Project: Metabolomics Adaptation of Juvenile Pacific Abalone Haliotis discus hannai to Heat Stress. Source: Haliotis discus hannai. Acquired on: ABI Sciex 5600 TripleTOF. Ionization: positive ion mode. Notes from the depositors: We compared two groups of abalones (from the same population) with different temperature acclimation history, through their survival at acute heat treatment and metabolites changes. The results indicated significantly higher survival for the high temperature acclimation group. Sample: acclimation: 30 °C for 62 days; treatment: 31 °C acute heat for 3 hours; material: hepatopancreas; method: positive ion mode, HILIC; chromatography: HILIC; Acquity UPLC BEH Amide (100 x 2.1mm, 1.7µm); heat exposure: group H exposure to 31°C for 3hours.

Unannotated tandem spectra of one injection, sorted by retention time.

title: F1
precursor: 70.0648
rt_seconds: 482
x: [41.043, 42.047, 43.059, 44.053, 51.025, 53.021, 54.040, 67.857, 68.057]
intensity: [100, 43, 50, 100, 43, 50, 43, 43, 50]

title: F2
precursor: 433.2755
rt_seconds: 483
x: [60.059, 70.072, 71.086, 116.071, 127.148, 149.026, 157.110, 158.094, 173.042, 175.115, 176.106, 184.077, 196.135, 213.158, 226.153, 227.151, 281.106, 353.204]
intensity: [15, 4, 4, 8, 4, 8, 4, 4, 4, 100, 4, 12, 8, 4, 4, 4, 4, 8]

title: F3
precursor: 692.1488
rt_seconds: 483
x: [69.034, 71.015, 84.087, 85.030, 113.030, 141.019, 159.032, 170.090, 177.042, 184.071, 185.074, 187.027, 205.041, 271.043, 299.042, 305.043, 317.042, 323.066]
intensity: [13, 20, 13, 13, 20, 43, 63, 13, 20, 100, 20, 13, 13, 33, 38, 33, 33, 20]

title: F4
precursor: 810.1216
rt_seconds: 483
x: [102.091, 152.075, 188.093, 204.084, 229.115, 257.137, 299.037, 300.034, 332.141, 458.049, 476.067, 648.289, 653.857, 660.345, 692.354, 692.701, 748.309, 792.299]
intensity: [9, 9, 9, 17, 9, 9, 9, 26, 17, 35, 26, 17, 17, 17, 17, 100, 17, 17]

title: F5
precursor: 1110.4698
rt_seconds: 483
x: [175.123, 204.086, 446.154, 465.177, 471.161, 476.067, 498.189, 505.173, 792.101, 827.049, 827.207, 827.332, 904.335, 907.414, 991.381, 1005.390, 1066.484, 1092.440]
intensity: [8, 12, 4, 4, 4, 8, 8, 4, 8, 8, 8, 8, 15, 8, 68, 12, 8, 100]

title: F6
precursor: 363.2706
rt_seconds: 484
x: [55.062, 60.083, 70.069, 84.085, 95.050, 112.077, 113.060, 116.070, 127.103, 129.107, 130.089, 139.077, 175.119, 189.160, 241.072, 245.095, 271.175, 345.195]
intensity: [9, 54, 11, 32, 11, 22, 9, 11, 11, 11, 91, 11, 43, 100, 22, 11, 11, 11]

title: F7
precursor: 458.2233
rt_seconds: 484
x: [70.067, 112.058, 127.033, 130.102, 189.154, 196.131, 204.042, 210.155, 214.148, 225.057, 228.158, 244.163, 323.195, 327.186, 337.213, 353.206, 423.294, 440.303]
intensity: [33, 33, 33, 67, 33, 67, 33, 33, 33, 33, 33, 33, 33, 33, 33, 67, 67, 100]

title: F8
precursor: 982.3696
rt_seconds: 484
x: [188.093, 204.084, 284.037, 309.135, 366.137, 471.167, 478.068, 682.094, 731.240, 747.287, 758.082, 776.098, 812.132, 820.278, 829.035, 829.196, 829.358, 836.281]
intensity: [20, 60, 40, 20, 60, 20, 60, 20, 20, 20, 40, 100, 40, 20, 20, 20, 40, 20]

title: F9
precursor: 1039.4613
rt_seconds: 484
x: [86.093, 175.115, 204.082, 214.161, 218.073, 543.209, 767.350, 784.313, 808.328, 808.747, 812.220, 829.006, 921.390, 982.080, 982.226, 982.494, 982.701, 1017.430]
intensity: [33, 67, 33, 33, 33, 33, 33, 33, 29, 29, 29, 33, 33, 33, 33, 100, 33, 33]

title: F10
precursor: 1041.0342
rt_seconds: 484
x: [70.067, 86.101, 169.135, 186.079, 197.136, 204.082, 214.152, 215.136, 217.076, 366.137, 528.189, 587.240, 785.372, 824.295, 921.791, 1023.382, 1039.349, 1041.044]
intensity: [50, 50, 50, 25, 50, 50, 100, 50, 50, 50, 75, 50, 75, 50, 50, 50, 50, 50]

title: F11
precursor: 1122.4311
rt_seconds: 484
x: [152.068, 175.119, 209.091, 366.139, 391.165, 406.184, 603.230, 648.264, 722.235, 730.321, 748.290, 751.153, 810.263, 864.407, 901.396, 944.875, 1041.443, 1122.415]
intensity: [3, 3, 7, 7, 3, 3, 3, 47, 3, 3, 3, 3, 3, 3, 3, 3, 7, 100]

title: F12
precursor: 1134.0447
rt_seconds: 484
x: [86.096, 126.064, 204.094, 214.156, 319.150, 648.260, 1004.423, 1034.679, 1034.968, 1102.981, 1111.955, 1112.335, 1112.752, 1113.066, 1114.980, 1116.829, 1117.182, 1122.415]
intensity: [18, 18, 18, 35, 18, 53, 18, 18, 18, 35, 18, 18, 18, 18, 18, 18, 18, 100]

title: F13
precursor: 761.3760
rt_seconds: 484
x: [204.084, 244.088, 258.107, 259.101, 281.049, 282.049, 283.100, 301.119, 306.089, 356.073, 357.065, 369.128, 389.155, 408.126, 431.084, 504.103, 506.099, 761.371]
intensity: [11, 11, 5, 5, 11, 22, 5, 5, 5, 5, 11, 5, 5, 5, 11, 22, 11, 100]

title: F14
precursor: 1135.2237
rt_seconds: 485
x: [70.067, 175.125, 188.091, 214.152, 233.120, 575.210, 788.388, 812.192, 812.380, 812.585, 838.713, 922.125, 1114.079, 1114.544, 1128.313, 1129.446, 1131.729, 1132.003]
intensity: [33, 33, 33, 100, 33, 33, 33, 33, 33, 33, 33, 33, 33, 33, 33, 33, 33, 33]

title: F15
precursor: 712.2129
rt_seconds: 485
x: [85.028, 109.035, 111.039, 138.018, 141.022, 145.054, 163.062, 177.042, 181.069, 317.050, 321.089, 328.188, 335.072, 339.099, 353.069, 357.102, 435.228, 462.765]
intensity: [12, 12, 6, 6, 19, 6, 25, 19, 100, 19, 19, 12, 12, 43, 19, 12, 12, 12]

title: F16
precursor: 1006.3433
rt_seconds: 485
x: [161.048, 204.096, 305.092, 323.104, 325.112, 341.110, 467.138, 485.149, 487.163, 495.511, 629.182, 647.195, 649.213, 809.255, 811.259, 887.791, 966.339, 966.876]
intensity: [47, 23, 23, 23, 100, 23, 35, 35, 65, 23, 47, 59, 59, 23, 23, 47, 47, 35]

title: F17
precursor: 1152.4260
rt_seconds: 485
x: [175.115, 200.089, 204.096, 213.109, 245.108, 259.083, 325.115, 366.123, 431.151, 467.119, 487.172, 537.128, 561.156, 647.188, 688.219, 765.238, 1006.308, 1064.429]
intensity: [100, 50, 50, 50, 50, 50, 50, 100, 50, 100, 50, 100, 50, 50, 50, 50, 100, 100]

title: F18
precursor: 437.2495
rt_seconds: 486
x: [72.084, 84.089, 85.087, 97.063, 108.044, 112.098, 114.987, 121.010, 127.107, 129.113, 130.111, 139.029, 140.071, 151.154, 153.095, 167.081, 235.055, 261.043]
intensity: [43, 43, 43, 43, 43, 43, 43, 43, 43, 100, 50, 43, 43, 43, 43, 43, 50, 43]

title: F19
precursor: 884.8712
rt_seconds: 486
x: [170.088, 188.095, 204.094, 326.071, 681.650, 692.350, 700.174, 701.290, 706.113, 709.052, 713.279, 722.371, 727.092, 727.388, 769.067, 811.307, 876.276, 884.867]
intensity: [33, 33, 33, 33, 29, 29, 29, 29, 29, 33, 29, 33, 100, 33, 33, 33, 33, 33]

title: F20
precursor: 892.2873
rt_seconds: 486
x: [70.069, 86.097, 147.068, 175.119, 186.082, 200.095, 204.098, 369.136, 391.159, 503.207, 664.283, 708.232, 715.228, 718.166, 722.322, 747.272, 884.938, 892.277]
intensity: [10, 10, 5, 5, 5, 5, 5, 5, 5, 5, 5, 5, 5, 5, 5, 10, 10, 100]

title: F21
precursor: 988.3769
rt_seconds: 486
x: [85.030, 204.084, 320.137, 647.166, 725.297, 802.338, 879.037, 883.296, 885.080, 885.205, 890.833, 891.975, 892.302, 892.747, 896.261, 920.392, 944.305, 988.366]
intensity: [15, 46, 15, 15, 15, 15, 15, 15, 15, 15, 15, 15, 61, 15, 15, 15, 31, 100]

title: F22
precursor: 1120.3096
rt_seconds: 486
x: [175.119, 188.091, 204.086, 244.051, 449.166, 555.219, 652.231, 691.319, 715.258, 875.262, 884.783, 885.055, 885.159, 892.222, 892.403, 988.370, 1102.309, 1103.163]
intensity: [50, 50, 100, 50, 50, 50, 50, 50, 50, 50, 50, 50, 50, 50, 50, 100, 100, 100]

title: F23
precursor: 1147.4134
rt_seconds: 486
x: [85.029, 170.083, 175.126, 188.095, 204.086, 378.165, 391.162, 395.152, 517.253, 691.341, 727.134, 753.288, 765.311, 1120.349, 1129.441, 1130.405, 1138.413, 1147.416]
intensity: [33, 33, 33, 67, 33, 33, 67, 33, 67, 33, 33, 67, 100, 67, 67, 67, 67, 100]

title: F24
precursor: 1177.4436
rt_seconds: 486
x: [175.119, 188.089, 204.084, 293.111, 368.145, 460.220, 567.190, 589.224, 753.249, 764.324, 856.616, 884.984, 885.143, 950.352, 1146.159, 1147.511, 1147.692, 1147.839]
intensity: [100, 100, 50, 50, 50, 50, 50, 50, 50, 50, 50, 50, 100, 50, 100, 100, 100, 100]

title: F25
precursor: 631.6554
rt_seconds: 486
x: [70.071, 84.078, 98.100, 104.056, 109.100, 110.063, 114.095, 146.066, 151.116, 167.118, 170.152, 171.077, 175.117, 179.106, 189.123, 191.088, 239.104, 436.260]
intensity: [100, 50, 43, 43, 43, 43, 43, 43, 43, 50, 43, 43, 100, 50, 50, 43, 50, 50]

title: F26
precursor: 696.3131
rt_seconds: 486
x: [96.047, 138.058, 184.081, 185.083, 187.111, 200.051, 204.088, 211.118, 303.116, 369.136, 392.205, 427.171, 489.218, 555.269, 631.264, 631.656, 632.196, 679.491]
intensity: [50, 50, 100, 50, 50, 50, 100, 50, 50, 50, 100, 50, 50, 50, 50, 50, 100, 100]

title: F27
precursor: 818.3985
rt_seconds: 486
x: [102.090, 175.091, 188.083, 204.088, 369.179, 377.152, 462.170, 477.236, 555.255, 609.289, 616.277, 618.194, 620.250, 631.313, 631.645, 696.305, 800.281, 818.387]
intensity: [7, 7, 7, 7, 7, 7, 7, 7, 7, 6, 6, 6, 6, 7, 14, 14, 7, 100]

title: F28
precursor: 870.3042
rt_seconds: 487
x: [163.062, 173.052, 189.094, 204.096, 222.093, 321.101, 339.089, 366.148, 384.162, 460.208, 503.103, 631.648, 631.973, 658.173, 685.302, 690.222, 696.345, 818.383]
intensity: [50, 25, 25, 25, 75, 25, 25, 25, 25, 25, 25, 25, 50, 25, 25, 25, 50, 100]

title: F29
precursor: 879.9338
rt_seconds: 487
x: [138.054, 175.123, 204.090, 366.137, 368.154, 384.143, 461.203, 542.253, 599.192, 631.652, 708.225, 734.264, 740.320, 745.682, 768.331, 818.013, 818.689, 870.417]
intensity: [67, 33, 100, 67, 33, 33, 33, 33, 33, 33, 33, 33, 33, 33, 33, 33, 67, 67]

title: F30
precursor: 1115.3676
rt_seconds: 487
x: [188.081, 204.088, 450.111, 542.246, 612.192, 706.248, 745.663, 774.224, 870.085, 879.774, 880.320, 880.470, 918.317, 936.264, 952.345, 1084.906, 1098.342, 1101.451]
intensity: [33, 33, 67, 33, 33, 33, 33, 33, 33, 33, 33, 67, 33, 100, 33, 33, 67, 33]
